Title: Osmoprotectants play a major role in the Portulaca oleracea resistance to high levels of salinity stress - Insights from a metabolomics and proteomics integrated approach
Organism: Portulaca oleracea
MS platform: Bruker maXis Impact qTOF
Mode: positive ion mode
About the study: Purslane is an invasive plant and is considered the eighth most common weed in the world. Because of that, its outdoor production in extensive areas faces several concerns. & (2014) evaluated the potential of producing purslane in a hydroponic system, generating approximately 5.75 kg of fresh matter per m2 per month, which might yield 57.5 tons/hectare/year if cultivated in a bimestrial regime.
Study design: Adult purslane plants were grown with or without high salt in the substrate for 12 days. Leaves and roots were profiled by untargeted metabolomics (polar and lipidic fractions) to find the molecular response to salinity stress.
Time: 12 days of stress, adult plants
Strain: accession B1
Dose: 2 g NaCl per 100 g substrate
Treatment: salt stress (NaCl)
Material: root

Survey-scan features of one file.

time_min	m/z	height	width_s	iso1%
12.36	453.784	2.8e3	2	-
12.36	513.841	2.6e3	2	-
12.36	297.878	1.6e3	5	-
12.36	495.832	1.6e3	2	-
12.55	890.721	1.9e3	11	72
12.58	471.795	3.7e3	2	-
12.58	489.806	2.8e3	2	-
12.65	904.664	1.6e3	16	-
12.67	865.690	1.6e3	6	-
12.71	903.661	1.9e3	13	-
12.76	882.731	1.8e3	15	-
12.92	327.008	1.6e3	5	-
13.04	768.665	1.6e3	12	-
13.06	789.592	2.0e3	14	65
13.17	329.005	1.6e3	13	-
13.49	436.277	1.5e3	20	-
13.51	383.367	2.0e3	43	-
13.53	701.563	3.1e3	40	-
13.56	892.739	3.9e3	14	-
13.59	471.795	1.6e3	19	-
13.60	289.180	2.6e3	322	-
13.60	680.634	1.8e3	32	-
13.64	915.672	1.5e3	12	-
13.66	897.694	2.1e3	12	50
13.66	410.386	2.0e3	14	-
13.67	913.667	3.2e3	14	83
13.67	893.742	3.2e3	12	-
13.69	435.274	4.0e3	374	-
13.69	702.567	1.7e3	57	-
13.69	356.909	1.5e3	38	-
13.71	659.574	4.8e3	14	-
13.71	409.383	4.5e3	15	-
13.72	675.547	6.5e3	16	49
13.74	660.577	2.4e3	14	-
13.77	471.795	1.8e3	4	-
13.99	654.618	4.4e3	14	62
14.03	812.655	2.5e3	13	62
14.09	842.723	1.5e3	6	-
14.15	393.296	1.5e3	53	-
14.23	731.652	1.8e3	12	-
14.28	726.696	1.9e3	13	64
14.31	727.578	1.8e3	16	49
14.32	747.625	2.5e3	10	-
14.48	706.649	1.8e3	14	55
14.52	889.668	6.4e3	14	65
14.52	869.741	6.2e3	13	-
14.52	471.795	1.6e3	3	-
14.54	868.738	8.9e3	13	-
14.54	873.694	3.4e3	13	81
14.55	870.745	3.0e3	12	-
14.55	891.672	2.1e3	14	-
14.60	894.754	8.0e3	12	68
14.60	915.683	6.1e3	12	54
14.63	899.710	2.2e3	13	77
14.68	536.438	1.6e3	24	-
14.75	759.221	1.7e3	15	-
14.90	700.609	2.4e3	33	-
14.99	716.583	3.7e3	26	-
15.03	398.386	2.0e3	26	-
15.05	844.739	1.9e3	14	-
15.06	397.383	4.6e3	39	-
15.06	694.650	4.3e3	35	58
15.08	845.742	1.5e3	13	-
15.10	699.605	3.4e3	33	-
15.13	715.579	6.4e3	31	-
15.20	717.583	1.6e3	31	-
15.23	471.796	2.1e3	3	-
15.27	688.608	1.5e3	13	-
15.27	703.579	4.1e3	14	-
15.29	323.149	4.9e3	385	-
15.29	409.383	3.8e3	11	37
15.30	687.605	2.7e3	13	-
15.31	704.582	2.2e3	14	-
15.35	893.689	5.0e3	11	-
15.37	870.754	2.7e4	11	63
15.38	891.684	1.6e4	12	66
15.38	875.710	7.9e3	12	70
15.39	894.689	1.8e3	12	36
15.42	917.700	4.9e3	12	58
15.43	897.773	4.8e3	14	44
15.46	896.770	6.9e3	13	-
15.47	901.726	2.2e3	11	78
15.48	919.704	1.6e3	13	-
15.52	682.650	2.7e3	13	63
15.52	547.399	8.0e3	826	-
15.53	760.687	1.6e3	14	-
15.57	858.754	1.7e3	13	60
15.61	759.683	3.2e3	12	-
15.61	776.661	2.6e3	11	42
15.64	775.657	4.4e3	12	-
15.65	754.728	4.7e3	12	62
15.72	821.742	1.7e3	17	46
15.77	820.738	2.3e3	19	-
15.99	808.738	2.0e3	33	-
16.00	369.351	1.7e3	41	-
16.01	772.607	1.8e3	10	-
16.05	768.657	1.8e3	12	-
16.07	787.578	4.6e3	11	75
16.07	771.604	2.6e3	11	-
16.09	766.649	8.1e3	11	68
16.10	852.714	2.3e3	13	42
16.11	846.754	1.1e4	12	67
16.12	867.683	6.4e3	12	65
16.12	851.710	3.4e3	13	-
16.13	893.699	1.4e4	12	72
16.13	877.725	8.9e3	11	56
16.13	880.717	4.4e3	11	68
16.14	305.138	7.7e3	829	-
16.15	872.769	2.6e4	11	67
16.17	471.795	2.3e3	2	-
16.18	682.651	1.5e3	12	-
16.20	548.403	3.8e3	350	-
16.27	835.757	2.0e3	15	-
16.30	834.754	2.5e3	16	-
16.32	855.683	2.2e3	14	-
16.33	797.741	1.6e3	26	-
16.38	796.738	2.2e3	30	-
16.43	903.740	2.3e3	11	-
16.44	919.714	4.0e3	13	-
16.46	904.744	1.7e3	12	-
16.47	306.142	2.5e3	113	-
16.47	920.717	2.5e3	13	-
16.49	899.788	5.2e3	11	47
16.52	898.785	7.4e3	12	-
16.53	731.610	2.1e3	12	-
16.53	860.769	1.5e3	26	-
16.57	822.754	2.7e3	26	69
16.57	409.383	2.2e3	12	-
16.59	843.683	1.9e3	30	-
16.66	448.350	1.7e3	26	-
16.69	783.761	1.5e3	12	-
16.71	782.758	2.2e3	13	-
16.72	787.714	1.7e3	11	72
16.74	803.689	2.2e3	10	-
16.76	710.680	1.7e3	13	-
16.81	853.725	7.1e3	12	58
16.81	848.770	2.3e4	12	63
16.81	869.699	1.3e4	12	68
16.82	872.705	1.6e3	12	-
16.89	876.793	2.6e3	13	-
16.89	810.754	1.8e3	32	-
16.90	896.719	3.8e3	12	-
16.92	895.715	6.6e3	11	-
16.92	879.741	3.3e3	12	63
16.93	897.719	1.8e3	14	-
16.94	874.786	1.1e4	12	56
17.06	837.773	1.5e3	27	-
17.16	836.770	2.2e3	27	-
17.20	922.734	3.5e3	12	47
17.20	905.756	2.0e3	17	81
17.22	921.730	4.3e3	15	-
17.23	900.801	6.8e3	14	72
17.28	883.715	1.9e3	12	-
17.33	862.785	2.3e3	16	-
17.36	372.320	1.7e3	75	-
17.37	863.789	2.0e3	15	43
17.55	927.820	1.6e3	13	-
17.57	825.773	2.9e3	15	-
17.59	947.745	1.6e3	12	-
17.60	824.770	4.0e3	20	-
17.61	855.741	2.4e3	14	-
17.61	845.699	2.3e3	19	-
17.61	872.719	2.1e3	16	-
17.62	926.817	2.6e3	12	61
17.66	850.786	5.7e3	14	64
17.67	871.715	3.0e3	13	-
17.81	371.316	5.7e3	222	-
17.82	345.132	1.5e3	30	-
17.91	903.821	2.9e3	16	-
17.94	897.730	5.3e3	18	67
17.95	876.801	9.6e3	15	63
17.95	881.757	3.1e3	14	71
17.95	923.746	2.6e3	17	-
17.96	457.258	2.4e3	57	36
17.98	397.383	1.9e3	33	-
17.99	902.816	4.0e3	17	-
18.00	924.750	2.0e3	18	-
18.00	671.667	1.9e3	20	-
18.05	907.772	1.6e3	14	-
18.11	666.713	3.6e3	17	50
18.13	687.641	2.3e3	15	-
18.17	649.686	1.9e3	20	-
18.20	310.913	2.2e3	33	-
18.57	306.852	2.0e3	32	-
18.63	471.795	2.1e3	16	-
18.74	300.896	1.9e3	38	-
19.07	362.866	1.5e3	68	-
19.30	489.807	1.7e3	6	-
